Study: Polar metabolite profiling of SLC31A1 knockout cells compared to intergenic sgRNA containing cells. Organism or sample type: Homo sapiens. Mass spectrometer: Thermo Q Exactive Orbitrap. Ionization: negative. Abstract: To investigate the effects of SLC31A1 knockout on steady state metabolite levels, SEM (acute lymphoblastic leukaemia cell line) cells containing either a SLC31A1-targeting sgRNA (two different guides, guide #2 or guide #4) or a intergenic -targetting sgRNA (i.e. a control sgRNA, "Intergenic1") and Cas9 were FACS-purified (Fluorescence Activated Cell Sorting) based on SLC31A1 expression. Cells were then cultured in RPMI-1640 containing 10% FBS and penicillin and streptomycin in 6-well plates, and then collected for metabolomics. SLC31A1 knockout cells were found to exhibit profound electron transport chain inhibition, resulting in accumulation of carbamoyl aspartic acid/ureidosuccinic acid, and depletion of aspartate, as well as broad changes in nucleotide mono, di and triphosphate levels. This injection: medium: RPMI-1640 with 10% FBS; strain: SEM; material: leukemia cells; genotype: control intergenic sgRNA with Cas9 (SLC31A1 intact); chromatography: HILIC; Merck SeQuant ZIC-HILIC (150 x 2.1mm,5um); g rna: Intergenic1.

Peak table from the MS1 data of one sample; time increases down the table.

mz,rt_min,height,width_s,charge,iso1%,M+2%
414.052,10.96,5.2e5,9,1,28,-
392.903,10.96,3.2e5,9,-,-,-
319.031,10.96,2.6e5,16,-,-,-
377.053,10.96,2.5e5,9,-,-,-
482.059,10.96,2.1e5,6,-,-,-
263.475,10.98,1.7e6,13,2,25,-
426.022,10.98,1.1e6,12,-,-,-
451.053,10.98,6.9e5,12,-,-,-
219.015,10.98,6.1e5,12,-,-,-
86.025,10.98,5.2e5,14,-,-,-
350.073,10.98,4.5e5,18,-,-,-
329.052,10.98,3.7e5,16,-,-,-
408.059,10.98,3.1e5,12,-,-,-
114.020,10.98,2.7e5,13,-,-,-
545.967,10.98,2.5e5,13,-,-,-
154.003,10.98,1.8e5,13,-,-,-
318.047,10.98,1.8e5,16,-,-,-
392.028,11.00,1.5e6,8,-,-,-
226.036,11.00,6.3e5,10,-,-,-
507.043,11.00,5.6e5,9,1,27,-
264.474,11.00,2.8e5,13,-,-,-
348.038,11.00,2.0e5,7,-,-,-
402.036,11.00,2.0e5,8,-,-,-
190.036,11.00,2.0e5,16,-,-,-
371.062,11.00,1.8e5,10,-,-,-
433.062,11.00,1.6e5,10,-,-,-
321.047,11.02,2.1e6,12,1,13,-
134.046,11.02,1.9e6,12,-,-,-
403.033,11.02,7.6e5,8,1,16,-
201.041,11.02,6.4e5,10,-,-,-
391.032,11.02,4.6e5,8,-,-,-
162.041,11.02,3.6e5,9,-,-,-
255.015,11.02,2.7e5,13,-,-,-
154.996,11.02,2.2e5,35,-,-,-
105.049,11.02,2.2e5,13,-,-,-
315.036,11.04,1.5e6,14,1,15,-
146.010,11.04,9.6e5,9,-,-,-
206.031,11.04,9.5e5,10,-,-,-
74.025,11.04,6.5e5,12,-,-,-
496.062,11.04,2.3e5,8,-,-,-
403.052,11.04,2.3e5,20,-,-,-
373.041,11.04,1.9e5,15,-,-,-
497.059,11.06,1.1e6,9,1,18,-
452.049,11.06,9.8e5,16,1,18,-
453.033,11.06,4.0e5,20,-,-,-
335.007,11.06,3.5e5,7,-,-,-
297.025,11.06,2.3e5,29,-,-,-
278.052,11.06,2.0e5,18,-,-,-
341.052,11.06,1.7e5,14,-,-,-
281.051,11.08,1.8e6,17,1,10,-
149.009,11.08,1.1e6,10,-,-,-
240.999,11.08,7.0e5,15,-,-,-
433.043,11.08,6.2e5,13,-,-,-
277.037,11.08,5.7e5,22,-,-,-
196.025,11.08,3.3e5,15,-,-,-
609.078,11.08,2.1e5,9,-,-,-
426.982,11.10,1.7e6,13,1,19,-
295.067,11.10,8.0e5,24,-,-,-
377.017,11.10,5.6e5,14,-,-,-
118.015,11.10,4.3e5,9,-,-,-
537.053,11.10,3.8e5,10,-,-,-
432.047,11.10,1.6e5,15,-,-,-
527.069,11.12,1.7e6,9,1,17,-
414.068,11.12,6.9e5,22,-,-,-
365.017,11.12,4.3e5,8,-,-,-
157.014,11.12,3.5e5,6,-,-,-
541.066,11.12,2.0e5,13,-,-,-
397.964,11.12,1.8e5,12,-,-,-
378.037,11.14,1.3e6,16,-,-,-
161.009,11.14,6.2e5,22,-,-,-
526.072,11.14,5.8e5,9,-,-,-
406.031,11.14,4.5e5,12,-,-,-
312.094,11.14,4.0e5,10,-,-,-
409.043,11.14,3.9e5,13,-,-,-
407.027,11.16,1.9e6,12,1,13,-
103.004,11.16,1.5e6,13,-,-,-
422.999,11.16,9.2e5,21,-,-,-
173.009,11.16,8.1e5,12,-,-,-
111.009,11.16,6.8e5,12,-,-,-
135.022,11.16,5.9e5,14,-,-,-
184.025,11.16,4.8e5,12,-,-,-
735.983,11.16,4.5e5,12,-,-,-
504.959,11.16,4.4e5,16,-,-,-
219.051,11.16,3.7e5,28,-,-,-
399.042,11.16,2.5e5,10,-,-,-
440.998,11.16,2.0e5,8,-,-,-
543.029,11.16,1.8e5,9,-,-,-
280.994,11.16,1.7e5,13,-,-,-
204.051,11.18,1.2e6,16,-,-,-
423.254,11.18,4.2e5,7,-,-,-
402.995,11.18,4.0e5,9,-,-,-
616.996,11.18,3.7e5,9,-,-,-
436.062,11.18,2.7e5,14,-,-,-
135.014,11.18,2.4e5,17,-,-,-
422.784,11.18,2.3e5,5,-,-,-
404.083,11.18,2.1e5,31,-,-,-
534.969,11.19,2.0e6,12,1,22,9
438.982,11.19,1.5e6,9,1,16,-
647.006,11.19,1.4e6,9,1,28,-
423.046,11.19,1.2e6,15,-,-,-
88.988,11.19,1.2e6,23,-,-,-
134.047,11.19,7.6e5,24,-,-,-
272.041,11.19,5.0e5,20,-,-,-
381.037,11.19,1.9e5,12,-,-,-
346.042,11.19,1.9e5,9,-,-,-
306.940,11.19,1.7e5,7,-,-,-
117.019,11.21,1.8e6,12,-,-,-
306.052,11.21,5.3e5,12,-,-,-
423.061,11.21,4.9e5,15,-,-,-
434.062,11.21,4.4e5,16,-,-,-
437.005,11.21,3.3e5,12,-,-,-
437.018,11.23,1.6e6,20,1,19,-
435.059,11.23,1.4e6,18,-,-,-
352.041,11.23,4.3e5,23,-,-,-
278.057,11.23,4.1e5,13,-,-,-
105.757,11.23,4.0e5,16,-,-,-
359.062,11.23,2.7e5,23,-,-,-
307.048,11.25,2.0e6,16,1,10,-
279.053,11.25,1.8e6,20,1,10,-
134.988,11.25,1.3e6,7,-,-,-
350.042,11.25,9.3e5,22,-,-,-
228.996,11.25,5.1e5,32,-,-,-
157.012,11.25,4.7e5,15,-,-,-
135.038,11.25,4.1e5,22,-,-,-
206.936,11.25,2.4e5,13,-,-,-
156.030,11.25,2.1e5,15,-,-,-
266.052,11.25,2.1e5,14,-,-,-
228.015,11.25,1.7e5,13,-,-,-
135.025,11.27,1.8e6,10,-,-,-
495.043,11.27,6.7e5,12,-,-,-
240.015,11.27,6.5e5,13,-,-,-
459.000,11.27,3.8e5,21,-,-,-
135.986,11.27,2.9e5,13,-,-,-
154.996,11.27,2.4e5,17,-,-,-
154.947,11.27,2.3e5,12,-,-,-
201.981,11.27,1.7e5,29,-,-,-
134.987,11.29,8.2e5,16,-,-,-
139.040,11.29,2.8e5,18,-,-,-
199.170,11.29,2.0e5,59,-,-,-
231.051,11.29,1.7e5,38,-,-,-
265.056,11.31,1.3e6,10,-,-,-
229.035,11.31,9.2e5,10,-,-,-
423.250,11.31,3.2e5,9,-,-,-
97.029,11.31,1.9e5,20,-,-,-
491.048,11.33,3.6e5,16,-,-,-
343.031,11.33,3.5e5,18,-,-,-
452.992,11.33,2.2e5,16,-,-,-
391.032,11.33,2.1e5,7,-,-,-
225.004,11.33,1.7e5,14,-,-,-
392.028,11.35,7.0e5,9,-,-,-
332.062,11.35,6.7e5,17,-,-,-
271.046,11.35,4.4e5,16,-,-,-
479.048,11.35,4.4e5,27,-,-,-
275.052,11.35,3.8e5,9,-,-,-
291.083,11.35,2.5e5,13,-,-,-
422.797,11.35,2.2e5,12,-,-,-
231.062,11.35,2.1e5,8,-,-,-
248.041,11.35,1.7e5,16,-,-,-
134.989,11.37,6.1e5,12,-,-,-
257.030,11.37,4.3e5,35,-,-,-
467.048,11.37,2.8e5,14,-,-,-
521.059,11.37,2.7e5,16,-,-,-
197.914,11.37,2.5e5,28,-,-,-
507.043,11.37,2.0e5,14,-,-,-
132.030,11.39,1.2e6,12,-,-,-
179.020,11.39,8.2e5,10,-,-,-
395.028,11.39,5.0e5,13,-,-,-
381.048,11.39,3.9e5,29,-,-,-
551.068,11.39,3.3e5,15,-,-,-
361.059,11.39,2.8e5,12,-,-,-
203.067,11.39,2.2e5,16,-,-,-
319.067,11.39,1.8e5,24,-,-,-
394.031,11.39,1.7e5,15,-,-,-
247.046,11.41,2.1e6,10,1,7,-
221.030,11.41,1.7e6,16,1,9,-
262.057,11.41,1.6e6,10,1,13,-
175.036,11.41,1.1e6,9,-,-,-
242.031,11.41,1.0e6,10,-,-,-
251.041,11.41,1.0e6,17,1,13,-
277.020,11.41,3.1e5,13,-,-,-
260.041,11.41,3.1e5,16,-,-,-
153.990,11.41,2.6e5,9,-,-,-
256.046,11.41,2.0e5,12,-,-,-
325.020,11.41,1.7e5,12,-,-,-
189.004,11.41,1.7e5,36,-,-,-
267.036,11.43,1.6e6,12,-,-,-
270.025,11.43,6.8e5,13,-,-,-
219.015,11.43,2.3e5,12,-,-,-
286.057,11.43,1.9e5,17,-,-,-
349.041,11.43,1.8e5,17,-,-,-
493.064,11.43,1.8e5,10,-,-,-
337.041,11.43,1.7e5,16,-,-,-
329.052,11.44,6.9e5,12,-,-,-
437.038,11.44,6.5e5,17,-,-,-
483.043,11.44,6.2e5,13,-,-,-
218.031,11.44,3.6e5,12,-,-,-
307.031,11.44,3.2e5,10,-,-,-
159.030,11.44,2.8e5,21,-,-,-
154.003,11.44,2.2e5,13,-,-,-
525.053,11.44,1.8e5,16,-,-,-
367.052,11.44,1.7e5,17,-,-,-
198.041,11.44,1.7e5,20,-,-,-
437.093,11.44,1.7e5,18,-,-,-
230.030,11.44,1.7e5,7,-,-,-
305.051,11.46,2.3e6,18,-,-,-
363.057,11.46,1.5e6,12,1,13,-
465.033,11.46,1.3e6,8,1,17,-
303.083,11.46,9.8e5,10,-,-,-
287.041,11.46,4.9e5,14,-,-,-
197.977,11.46,4.7e5,23,-,-,-
285.073,11.46,4.4e5,9,-,-,-
557.081,11.46,4.0e5,8,-,-,-
154.996,11.46,3.6e5,15,-,-,-
464.036,11.46,2.7e5,8,-,-,-
184.986,11.46,2.6e5,13,-,-,-
197.912,11.46,2.6e5,59,-,-,-
314.052,11.46,1.9e5,9,-,-,-
381.067,11.46,1.8e5,60,-,-,-
423.078,11.48,6.1e5,28,1,27,-
125.024,11.48,5.5e5,15,-,-,-
177.040,11.48,3.4e5,14,-,-,-
241.012,11.48,2.9e5,9,-,-,-
417.068,11.48,2.5e5,24,-,-,-
385.099,11.48,2.3e5,23,-,-,-
267.015,11.48,2.2e5,15,-,-,-
261.948,11.50,1.1e6,23,-,-,-
432.091,11.50,2.5e5,12,-,-,-
134.047,11.52,3.9e5,5,-,-,-
310.988,11.52,3.7e5,39,-,-,-
421.042,11.52,2.3e5,21,-,-,-
198.004,11.52,1.8e5,17,-,-,-
304.996,11.54,1.4e6,13,-,-,-
446.954,11.54,1.0e6,14,1,18,-
395.083,11.54,3.9e5,23,-,-,-
303.999,11.54,3.7e5,12,-,-,-
377.017,11.54,3.3e5,8,-,-,-
368.977,11.56,2.2e6,16,1,13,-
118.993,11.56,1.1e6,9,-,-,-
366.068,11.56,4.0e5,21,-,-,-
360.057,11.56,2.6e5,18,-,-,-
206.031,11.58,8.3e5,12,-,-,-
219.032,11.58,6.3e5,13,-,-,-
357.046,11.58,4.2e5,18,-,-,-
375.038,11.58,2.6e5,13,-,-,-
76.012,11.58,2.4e5,25,-,-,-
247.026,11.58,2.0e5,17,-,-,-
74.001,11.58,2.0e5,13,-,-,-
159.011,11.60,2.2e6,9,-,-,-
350.966,11.60,1.6e6,9,-,-,-
134.975,11.60,7.9e5,10,-,-,-
270.958,11.60,7.2e5,12,-,-,-
470.972,11.60,6.5e5,8,-,-,-
158.014,11.60,6.1e5,8,-,-,-
281.963,11.60,5.2e5,8,-,-,-
174.970,11.60,2.5e5,8,-,-,-
100.008,11.60,2.3e5,7,-,-,-
258.025,11.60,2.3e5,23,-,-,-
333.026,11.60,2.2e5,8,-,-,-
319.012,11.60,2.1e5,12,-,-,-
262.950,11.62,1.5e6,8,-,-,-
290.020,11.62,1.1e6,14,-,-,-
101.005,11.62,8.4e5,10,-,-,-
236.971,11.62,8.1e5,10,-,-,-
314.948,11.62,6.8e5,10,-,-,-
144.995,11.62,6.0e5,8,-,-,-
202.004,11.62,5.8e5,8,1,16,24
436.915,11.62,4.5e5,10,-,-,-
218.960,11.62,3.1e5,7,-,-,-
465.069,11.62,2.9e5,15,-,-,-
252.947,11.64,3.5e5,10,-,-,-
140.981,11.64,3.0e5,9,-,-,-
404.938,11.64,2.9e5,6,-,-,-
291.053,11.64,2.7e5,21,-,-,-
382.956,11.64,2.5e5,7,-,-,-
433.043,11.64,1.9e5,17,-,-,-
212.953,11.64,1.8e5,10,-,-,-
277.001,11.66,1.1e6,10,-,-,-
119.034,11.66,6.2e5,8,-,-,-
360.934,11.66,5.5e5,13,-,-,-
119.004,11.66,5.0e5,13,-,-,-
239.004,11.66,4.7e5,22,-,-,-
118.992,11.66,4.6e5,6,-,-,-
116.983,11.66,3.9e5,15,-,-,-
135.025,11.66,3.2e5,8,-,-,-
153.990,11.66,2.4e5,17,-,-,-
349.003,11.66,2.2e5,13,-,-,-
339.057,11.66,2.0e5,31,-,-,-
291.083,11.66,1.8e5,9,-,-,-
335.072,11.68,1.2e6,12,1,12,-
262.025,11.68,8.0e5,16,-,-,-
260.986,11.68,2.1e5,9,-,-,-
178.983,11.68,1.8e5,28,-,-,-
269.041,11.68,1.7e5,8,-,-,-
163.113,11.69,2.3e5,49,-,-,-
293.032,11.71,2.5e5,15,-,-,-
364.033,11.71,1.8e5,12,-,-,-
201.004,11.73,1.1e6,12,-,-,-
365.017,11.73,6.0e5,19,-,-,-
135.024,11.73,3.6e5,7,-,-,-
118.965,11.73,2.8e5,8,-,-,-
108.992,11.73,2.0e5,43,-,-,-
212.020,11.75,4.4e5,9,-,-,-
352.982,11.75,3.1e5,10,-,-,-
236.041,11.75,2.7e5,10,-,-,-
164.056,11.75,2.7e5,15,-,-,-
245.030,11.77,8.1e5,16,-,-,-
300.036,11.77,6.0e5,14,-,-,-
197.979,11.77,5.0e5,6,-,-,-
197.977,11.77,4.7e5,10,-,-,-
272.041,11.77,3.3e5,10,-,-,-
348.057,11.77,2.8e5,16,-,-,-
304.067,11.77,2.3e5,9,-,-,-
140.983,11.77,1.9e5,5,-,-,-
261.061,11.77,1.7e5,57,-,-,-
424.042,11.79,2.2e6,7,-,-,-
395.027,11.79,1.5e6,9,1,13,-
336.026,11.79,1.4e6,7,-,-,-
267.036,11.79,1.0e6,9,1,9,16
345.047,11.79,1.0e6,12,1,17,-
343.031,11.79,6.4e5,9,-,-,-
351.057,11.79,3.9e5,40,-,-,-
390.981,11.79,3.8e5,6,-,-,-
439.034,11.79,2.8e5,7,-,-,-
448.970,11.79,2.4e5,8,-,-,-
367.051,11.79,2.1e5,9,-,-,-
319.031,11.79,1.9e5,15,-,-,-
459.008,11.79,1.7e5,7,-,-,-
327.036,11.79,1.7e5,10,-,-,-
313.004,11.81,1.7e6,8,-,-,-
251.041,11.81,6.9e5,9,-,-,-
367.033,11.81,6.7e5,7,-,-,-
353.053,11.81,3.6e5,7,-,-,-
278.052,11.81,3.5e5,15,-,-,-
252.999,11.81,3.4e5,13,-,-,-
380.052,11.81,3.3e5,10,-,-,-
364.052,11.81,2.9e5,29,-,-,-
417.052,11.81,2.2e5,10,-,-,-
383.064,11.81,2.0e5,8,-,-,-
495.043,11.81,1.8e5,7,-,-,-
228.051,11.81,1.8e5,25,-,-,-
397.043,11.83,2.3e6,7,1,9,-
426.057,11.83,1.8e6,7,-,-,-
381.048,11.83,1.3e6,8,1,12,-
396.047,11.83,6.5e5,6,-,-,-
312.008,11.83,4.9e5,9,-,-,-
394.031,11.83,3.7e5,10,-,-,-
497.058,11.83,3.6e5,8,-,-,-
134.047,11.83,3.6e5,43,-,-,-
168.981,11.83,2.3e5,8,-,-,-
485.058,11.83,2.0e5,7,-,-,-
366.036,11.83,1.9e5,8,-,-,-
539.000,11.83,1.8e5,6,-,-,-
424.054,11.83,1.8e5,8,-,-,-
87.009,11.85,1.4e6,13,-,-,-
100.988,11.85,1.4e6,13,-,-,-
88.984,11.85,9.4e5,9,-,-,-
443.013,11.85,8.1e5,7,-,-,-
441.050,11.85,6.6e5,9,-,-,-
416.943,11.85,6.2e5,20,1,15,-
338.966,11.85,5.3e5,22,-,-,-
276.072,11.85,4.6e5,10,-,-,-
440.998,11.85,2.9e5,9,-,-,-
413.003,11.85,1.8e5,6,-,-,-
308.062,11.85,1.8e5,15,-,-,-
450.089,11.85,1.7e5,14,-,-,-
233.011,11.87,2.1e6,17,-,-,-
245.011,11.87,1.2e6,10,-,-,-
303.999,11.87,1.2e6,9,-,-,-
161.026,11.87,4.9e5,12,-,-,-
127.999,11.87,2.0e5,27,-,-,-
76.970,11.89,8.3e5,8,-,-,-
388.949,11.89,7.8e5,14,-,-,-
235.027,11.89,6.5e5,14,-,-,-
232.015,11.89,6.5e5,16,-,-,-
392.977,11.89,5.1e5,7,-,-,-
320.956,11.89,4.7e5,8,-,-,-
244.015,11.89,4.1e5,6,-,-,-
150.959,11.89,3.6e5,14,-,-,-
377.017,11.89,3.2e5,9,-,-,-
173.009,11.89,3.1e5,10,-,-,-
290.948,11.91,2.0e6,9,-,-,-
276.004,11.91,8.9e5,10,-,-,-
227.931,11.91,4.1e5,14,-,-,-
410.990,11.91,4.0e5,9,-,-,-
232.939,11.91,2.7e5,14,-,-,-
320.995,11.91,2.6e5,10,-,-,-
148.961,11.91,2.0e5,5,-,-,-
220.853,11.91,2.0e5,13,-,-,-
130.023,11.91,1.7e5,14,-,-,-
149.954,11.93,1.5e6,13,-,-,-
340.982,11.93,9.8e5,15,-,-,-
200.953,11.93,7.7e5,9,-,-,-
131.999,11.93,6.4e5,10,-,-,-
202.941,11.93,4.1e5,13,-,-,-
114.984,11.93,3.5e5,10,-,-,-
158.009,11.93,3.4e5,9,-,-,-
136.936,11.93,3.2e5,6,-,-,-
173.026,11.93,2.8e5,13,-,-,-
180.023,11.93,2.6e5,17,-,-,-
516.940,11.93,1.9e5,10,-,-,-
